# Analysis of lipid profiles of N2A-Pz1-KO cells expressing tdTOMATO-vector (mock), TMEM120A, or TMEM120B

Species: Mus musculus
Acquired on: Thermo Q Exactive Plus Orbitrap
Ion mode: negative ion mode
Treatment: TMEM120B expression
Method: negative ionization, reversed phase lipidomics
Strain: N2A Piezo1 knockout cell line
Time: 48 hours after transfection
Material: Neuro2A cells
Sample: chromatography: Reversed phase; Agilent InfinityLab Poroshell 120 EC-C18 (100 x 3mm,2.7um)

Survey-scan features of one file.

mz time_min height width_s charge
490.891 11.41 1.9e5 9 -
976.691 11.41 1.6e5 7 -
539.504 11.41 1.6e5 2 -
665.473 11.41 1.4e5 7 -
220.991 11.41 1.0e5 6 -
840.499 11.42 2.6e5 5 -
318.249 11.42 2.1e5 12 -
811.679 11.42 2.0e5 10 -
617.363 11.42 1.9e5 12 -
562.492 11.42 1.8e5 9 -
432.260 11.42 1.8e5 8 -
474.271 11.42 1.6e5 8 -
353.217 11.42 1.4e5 14 -
584.474 11.42 1.0e5 9 -
680.452 11.43 2.7e5 11 -
216.038 11.43 1.9e5 8 -
320.249 11.43 1.9e5 10 -
293.207 11.43 1.8e5 6 -
359.297 11.43 1.3e5 5 -
319.256 11.43 9.9e4 3 -
255.279 11.43 3.2e5 7 -
375.273 11.43 2.8e5 3 -
698.466 11.43 2.3e5 11 -
260.045 11.43 2.1e5 7 -
422.213 11.43 1.3e5 13 -
255.189 11.44 3.9e5 6 -
395.228 11.44 3.5e5 13 -
613.522 11.44 1.7e5 8 -
365.225 11.44 1.3e5 23 -
352.219 11.44 1.1e5 7 -
234.026 11.45 1.6e5 13 -
250.145 11.45 1.6e5 27 -
465.307 11.45 1.0e5 6 -
533.999 11.45 8.5e4 4 -
607.471 11.45 7.9e4 5 -
393.277 11.46 2.5e5 9 -
779.466 11.46 2.3e5 10 -
975.687 11.46 1.4e5 11 -
323.220 11.47 2.5e5 13 -
333.245 11.47 2.4e5 12 -
597.557 11.47 9.5e4 5 -
409.243 11.48 1.4e5 14 -
399.251 11.49 2.4e5 13 -
583.245 11.49 1.9e5 14 -
277.181 11.49 1.2e5 9 -
780.470 11.49 1.1e5 6 -
285.035 11.49 1.1e5 8 -
415.306 11.49 9.1e4 5 -
479.337 11.49 8.1e4 4 -
417.303 11.49 3.4e5 10 -
305.049 11.49 1.1e5 4 -
233.155 11.50 1.0e5 7 -
405.223 11.50 8.9e4 4 -
611.573 11.51 1.9e5 5 1
481.255 11.52 1.5e5 13 -
764.474 11.52 1.1e5 7 -
255.364 11.53 3.9e5 7 1
583.470 11.53 2.7e5 9 -
416.357 11.53 2.5e5 9 -
469.255 11.53 1.7e5 9 -
394.317 11.53 1.6e5 10 -
478.294 11.53 9.0e4 5 -
665.474 11.54 1.3e5 4 -
402.308 11.54 8.5e4 4 -
486.897 11.54 8.1e4 7 -
224.023 11.54 5.9e4 5 -
639.557 11.55 3.0e5 7 1
401.338 11.55 2.7e5 12 -
544.532 11.55 1.9e5 4 -
611.505 11.55 1.0e5 6 -
723.478 11.56 2.3e5 6 -
637.589 11.56 2.3e5 7 -
350.310 11.56 2.0e5 12 -
596.429 11.56 1.4e5 12 -
281.396 11.56 1.3e5 4 -
341.225 11.56 3.2e5 8 -
750.498 11.56 1.6e5 12 -
391.309 11.56 1.5e5 8 -
461.015 11.56 1.5e5 51 -
633.486 11.56 1.1e5 4 -
343.222 11.56 9.2e4 10 -
239.034 11.56 7.9e4 9 -
363.207 11.56 6.2e4 5 -
370.295 11.57 3.8e5 9 -
367.266 11.57 2.5e5 13 -
345.272 11.57 1.4e5 9 -
665.572 11.57 1.0e5 9 -
311.455 11.57 9.4e4 2 -
401.236 11.58 2.4e5 10 -
412.276 11.58 1.9e5 11 -
457.276 11.58 1.5e5 9 -
592.530 11.58 1.4e5 8 -
561.477 11.58 1.3e5 7 -
448.229 11.58 1.2e5 13 -
805.482 11.58 1.0e5 5 -
534.000 11.58 8.9e4 37 -
233.081 11.58 7.1e4 6 -
609.487 11.59 3.8e5 8 1
668.492 11.59 3.8e5 10 -
392.255 11.59 1.9e5 4 -
